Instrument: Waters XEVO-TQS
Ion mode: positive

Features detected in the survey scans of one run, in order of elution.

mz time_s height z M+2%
402.035 362 1.3e7 - -
490.053 362 1.3e7 - -
750.698 362 1.2e7 - -
516.106 362 1.1e7 - -
542.414 362 1.0e7 - -
761.067 364 1.4e7 - -
610.137 364 1.3e7 - -
445.949 364 1.2e7 - -
387.760 364 1.1e7 - -
445.821 364 1.1e7 - -
489.925 365 1.3e7 - -
621.978 365 1.2e7 - -
534.413 367 1.3e7 - -
833.522 368 1.1e7 - -
799.215 369 1.5e7 - -
487.813 369 1.3e7 - -
609.689 370 1.3e7 - -
799.471 370 1.3e7 - -
490.181 371 1.4e7 - -
489.989 371 1.1e7 - -
799.663 371 1.1e7 - -
831.538 375 1.3e7 - -
833.650 375 1.1e7 - -
356.585 377 1.5e7 - -
760.683 377 1.5e7 - -
609.753 377 1.4e7 - -
357.097 377 1.2e7 - -
750.698 378 1.3e7 - -
401.971 378 1.3e7 - -
622.298 378 1.2e7 - -
402.291 379 1.4e7 - -
489.861 380 1.2e7 - -
577.812 381 1.2e7 - -
686.307 382 1.6e7 - -
799.343 383 1.4e7 - -
402.227 383 1.4e7 - -
359.146 383 1.4e7 - -
622.042 383 1.3e7 - -
666.336 383 1.2e7 - -
799.919 383 1.2e7 - -
750.762 385 1.5e7 - -
686.371 385 1.4e7 - -
610.201 385 1.2e7 - -
683.362 386 1.3e7 - -
144.811 387 1.2e7 - -
761.195 387 1.2e7 - -
833.266 388 1.6e7 - -
833.074 388 1.5e7 - -
145.067 388 1.3e7 - -
144.939 388 1.3e7 - -
833.202 388 1.3e7 - -
459.839 389 1.3e7 - -
686.435 389 1.2e7 - -
609.625 389 1.2e7 - -
609.689 389 1.1e7 - -
359.146 392 1.3e7 - -
402.419 392 1.2e7 - -
761.003 393 1.4e7 - -
356.457 393 1.4e7 - -
445.949 393 1.3e7 - -
833.330 393 1.2e7 - -
339.621 393 1.2e7 - -
341.349 394 1.3e7 - -
750.826 394 1.3e7 - -
799.663 394 1.2e7 - -
609.945 395 1.3e7 - -
760.939 396 1.4e7 - -
489.861 396 1.2e7 - -
666.016 396 1.1e7 - -
240.522 397 1.6e7 - -
445.885 397 1.3e7 - -
610.073 398 1.5e7 - -
610.137 399 1.3e7 - -
339.813 399 1.2e7 - -
339.877 399 1.2e7 - -
760.875 400 1.5e7 - -
760.491 401 1.6e7 - -
402.099 401 1.5e7 - -
339.685 402 1.2e7 - -
799.343 403 1.3e7 - -
144.875 404 1.3e7 - -
445.885 404 1.3e7 - -
487.813 405 1.3e7 - -
760.619 406 1.5e7 - -
268.498 406 1.3e7 - -
833.010 406 1.3e7 - -
402.419 407 1.4e7 - -
610.009 407 1.4e7 - -
239.818 409 1.3e7 - -
490.309 409 1.2e7 - -
609.817 411 1.2e7 - -
798.511 412 1.6e7 - -
761.067 412 1.3e7 - -
401.907 412 1.3e7 - -
710.054 412 1.2e7 - -
757.355 413 1.6e7 - -
487.813 414 1.1e7 - -
144.747 414 1.0e7 - -
760.747 415 1.5e7 - -
144.811 416 1.2e7 - -
760.555 418 1.6e7 - -
445.821 418 1.1e7 - -
179.382 419 1.6e7 - -
240.522 419 1.3e7 - -
356.969 420 1.3e7 - -
401.843 420 1.2e7 - -
339.493 420 1.2e7 - -
356.649 420 1.2e7 - -
710.182 420 1.2e7 - -
710.246 421 1.3e7 - -
339.877 422 1.5e7 - -
339.621 422 1.4e7 - -
145.131 422 1.2e7 - -
609.881 422 1.1e7 - -
117.921 423 1.2e7 - -
446.077 424 1.3e7 - -
342.117 425 1.3e7 - -
665.888 425 1.1e7 - -
356.777 427 1.2e7 - -
340.005 428 1.4e7 - -
445.949 428 1.4e7 - -
162.289 428 1.2e7 - -
666.336 428 1.2e7 - -
798.319 429 1.3e7 - -
251.277 429 1.3e7 - -
750.954 430 1.6e7 - -
710.246 430 1.1e7 - -
402.227 431 1.4e7 - -
533.709 431 1.2e7 - -
341.413 432 1.6e7 - -
402.291 432 1.3e7 - -
446.205 432 1.3e7 - -
621.722 432 1.2e7 - -
750.890 433 1.6e7 - -
710.310 433 1.3e7 - -
761.131 433 1.1e7 - -
358.313 434 1.3e7 - -
798.383 436 1.4e7 - -
751.338 436 1.1e7 - -
161.584 437 1.6e7 - -
489.861 437 1.5e7 - -
180.535 437 1.2e7 - -
751.082 438 1.6e7 - -
162.289 438 1.5e7 - -
709.990 438 1.2e7 - -
140.329 438 1.1e7 - -
253.261 439 1.5e7 - -
139.561 440 1.5e7 - -
402.355 440 1.5e7 - -
145.131 440 1.5e7 - -
251.277 440 1.3e7 - -
761.067 442 1.3e7 - -
445.885 442 1.2e7 - -
339.749 443 1.5e7 - -
339.685 445 1.6e7 - -
339.493 445 1.3e7 - -
446.141 445 1.3e7 - -
117.857 445 1.3e7 - -
666.400 446 1.5e7 - -
445.949 446 1.3e7 - -
622.554 446 1.2e7 - -
339.813 447 1.6e7 - -
339.557 447 1.5e7 - -
750.570 447 1.4e7 - -
339.941 448 1.6e7 - -
401.971 448 1.2e7 - -
145.195 448 1.2e7 - -
339.429 448 1.2e7 - -
162.225 449 1.7e7 - -
341.349 449 1.5e7 - -
760.875 449 1.4e7 - -
686.243 449 1.3e7 - -
709.862 451 1.3e7 - -
250.381 452 1.3e7 - -
343.974 453 1.1e7 - -
117.793 454 1.6e7 - -
489.925 455 1.7e7 - -
342.117 455 1.5e7 - -
343.718 456 1.2e7 - -
798.127 456 1.1e7 - -
666.272 457 1.6e7 - -
750.698 457 1.6e7 - -
665.888 457 1.5e7 - -
489.797 457 1.5e7 - -
710.310 457 1.4e7 - -
798.383 457 1.3e7 - -
754.090 457 1.3e7 - -
446.333 457 1.2e7 - -
402.099 458 1.4e7 - -
798.319 458 1.2e7 - -
144.811 459 1.3e7 - -
754.346 459 1.3e7 - -
621.722 459 1.2e7 - -
144.747 459 1.2e7 - -
235.656 459 1.1e7 - -
235.784 460 1.5e7 - -
144.939 460 1.5e7 - -
359.594 460 1.2e7 - -
150.060 461 1.7e7 - -
145.067 461 1.4e7 - -
710.374 461 1.4e7 - -
709.798 461 1.2e7 - -
445.885 461 1.2e7 - -
326.369 461 1.1e7 - -
754.410 462 1.4e7 - -
402.163 462 1.3e7 - -
387.824 462 1.2e7 - -
761.067 462 1.1e7 - -
150.189 464 1.6e7 - -
750.826 464 1.6e7 - -
149.868 464 1.6e7 - -
149.804 464 1.5e7 - -
622.490 464 1.5e7 - -
685.603 464 1.5e7 - -
343.910 464 1.2e7 - -
236.104 464 1.2e7 - -
798.255 464 1.2e7 - -
577.684 464 1.1e7 - -
445.757 464 1.1e7 - -
577.748 465 1.5e7 - -
145.003 465 1.4e7 - -
750.762 466 1.5e7 - -
710.182 466 1.5e7 - -
751.210 466 1.4e7 - -
149.740 466 1.4e7 - -
402.035 466 1.3e7 - -
665.760 466 1.2e7 - -
754.218 467 1.3e7 - -
753.962 467 1.3e7 - -
754.026 467 1.3e7 - -
760.683 467 1.2e7 - -
750.634 468 1.4e7 - -
709.862 468 1.2e7 - -
761.131 468 1.2e7 - -
117.857 469 1.7e7 - -
233.864 470 1.5e7 - -
117.793 470 1.5e7 - -
710.246 470 1.4e7 - -
270.226 470 1.4e7 - -
754.154 470 1.3e7 - -
401.971 470 1.3e7 - -
341.349 470 1.3e7 - -
233.608 470 1.3e7 - -
235.976 471 1.3e7 - -
250.381 471 1.2e7 - -
339.557 471 1.1e7 - -
343.718 471 1.1e7 - -
446.333 472 1.3e7 - -
324.705 472 1.1e7 - -
235.848 473 1.3e7 - -
683.426 473 1.2e7 - -
515.786 473 1.2e7 - -
534.541 474 1.3e7 - -
324.769 474 1.2e7 - -
402.099 476 1.3e7 - -
235.656 477 1.2e7 - -
445.757 477 1.0e7 - -
117.729 478 1.3e7 - -
709.990 479 1.4e7 - -
144.811 479 1.3e7 - -
760.555 479 1.1e7 - -
118.369 480 1.2e7 - -
236.104 480 1.1e7 - -
751.274 480 1.0e7 - -
181.239 482 1.6e7 - -
533.709 482 1.3e7 - -
235.912 482 1.3e7 - -
233.544 483 1.1e7 - -
754.154 483 1.1e7 - -
233.672 484 1.6e7 - -
234.056 484 1.4e7 - -
234.120 484 1.3e7 - -
339.813 484 1.2e7 - -
236.040 484 1.2e7 - -
685.411 484 1.1e7 - -
233.992 485 1.5e7 - -
144.747 485 1.3e7 - -
798.511 485 1.2e7 - -
710.502 485 1.2e7 - -
578.516 486 1.4e7 - -
754.346 486 1.1e7 - -
578.580 487 1.1e7 - -
489.733 488 1.3e7 - -
402.355 488 1.2e7 - -
753.834 488 1.1e7 - -
710.054 489 1.5e7 - -
665.760 489 1.2e7 - -
621.914 490 1.6e7 - -
446.269 490 1.3e7 - -
709.925 490 1.3e7 - -
666.464 491 1.4e7 - -
145.195 491 1.1e7 - -
685.731 491 1.1e7 - -
339.941 491 9.9e6 - -
235.656 492 1.2e7 - -
236.104 492 1.1e7 - -
753.962 493 1.2e7 - -
326.498 493 1.1e7 - -
144.875 494 1.5e7 - -
797.999 494 1.2e7 - -
797.871 494 1.2e7 - -
233.800 495 1.4e7 - -
150.317 495 1.3e7 - -
401.907 495 1.1e7 - -
239.882 495 1.1e7 - -
666.080 496 1.6e7 - -
709.798 496 1.2e7 - -
118.369 496 1.1e7 - -
533.773 497 1.5e7 - -
235.592 498 1.1e7 - -
164.081 498 1.0e7 - -
233.928 500 1.6e7 - -
145.131 500 1.5e7 - -
235.720 500 1.3e7 - -
163.953 500 1.1e7 - -
334.692 500 1.0e7 - -
446.013 501 1.5e7 - -
233.736 501 1.4e7 - -
754.026 501 1.3e7 - -
446.205 501 1.3e7 - -
665.824 501 1.3e7 - -
446.397 501 1.2e7 - -
754.410 501 1.1e7 - -
239.818 501 1.0e7 - -
490.437 502 1.5e7 - -
754.154 502 1.4e7 - -
139.561 502 9.7e6 - -
754.282 503 1.2e7 - -
621.658 503 9.8e6 - -
144.683 504 1.1e7 - -
798.255 505 1.3e7 - -
798.191 505 1.2e7 - -
150.381 505 1.0e7 - -
150.060 506 1.5e7 - -
754.090 506 1.4e7 - -
533.645 506 8.8e6 - -
180.663 507 1.5e7 - -
181.303 507 1.2e7 - -
446.141 508 1.6e7 - -
178.550 508 1.5e7 - -
446.461 508 1.0e7 - -
164.145 509 1.0e7 - -
163.825 509 9.7e6 - -
118.369 509 9.2e6 - -
751.210 510 9.0e6 - -
709.733 511 1.1e7 - -
401.843 511 9.7e6 - -
445.885 512 1.3e7 - -
250.381 512 9.8e6 - -
797.807 512 9.7e6 - -
754.538 512 9.0e6 - -
577.684 514 1.2e7 - -
341.669 514 1.0e7 - -
387.888 514 9.9e6 - -
710.566 514 8.6e6 - -
164.017 515 9.5e6 - -
341.413 515 9.5e6 - -
149.932 516 1.5e7 - -
710.118 516 1.4e7 - -
665.696 516 1.1e7 - -
798.639 516 8.7e6 - -
750.634 516 8.5e6 - -
666.336 518 1.6e7 - -
490.309 518 1.6e7 - -
534.605 518 1.1e7 - -
759.659 518 9.9e6 - -
665.952 519 1.5e7 - -
149.676 519 1.2e7 - -
753.770 519 9.0e6 - -
149.804 520 1.6e7 - -
666.016 520 1.5e7 - -
534.477 520 1.4e7 - -
117.729 520 1.2e7 - -
798.127 521 1.2e7 - -
760.235 521 1.1e7 - -
666.144 522 1.5e7 - -
149.740 522 1.3e7 - -
798.063 522 1.2e7 - -
489.669 523 1.3e7 - -
753.834 523 1.2e7 - -
710.502 523 1.1e7 - -
666.528 523 1.0e7 - -
445.949 524 1.4e7 - -
622.554 524 1.2e7 - -
578.644 524 1.1e7 - -
622.426 525 1.6e7 - -
149.868 525 1.5e7 - -
334.692 527 1.2e7 - -
239.882 527 1.1e7 - -
686.115 527 9.3e6 - -
117.665 528 1.1e7 - -
359.594 528 1.0e7 - -
759.211 528 8.9e6 - -
341.541 528 8.8e6 - -
757.483 529 8.8e6 - -
621.658 530 1.2e7 - -
797.935 530 1.1e7 - -
621.786 531 1.5e7 - -
487.621 531 8.6e6 - -
163.761 532 8.5e6 - -
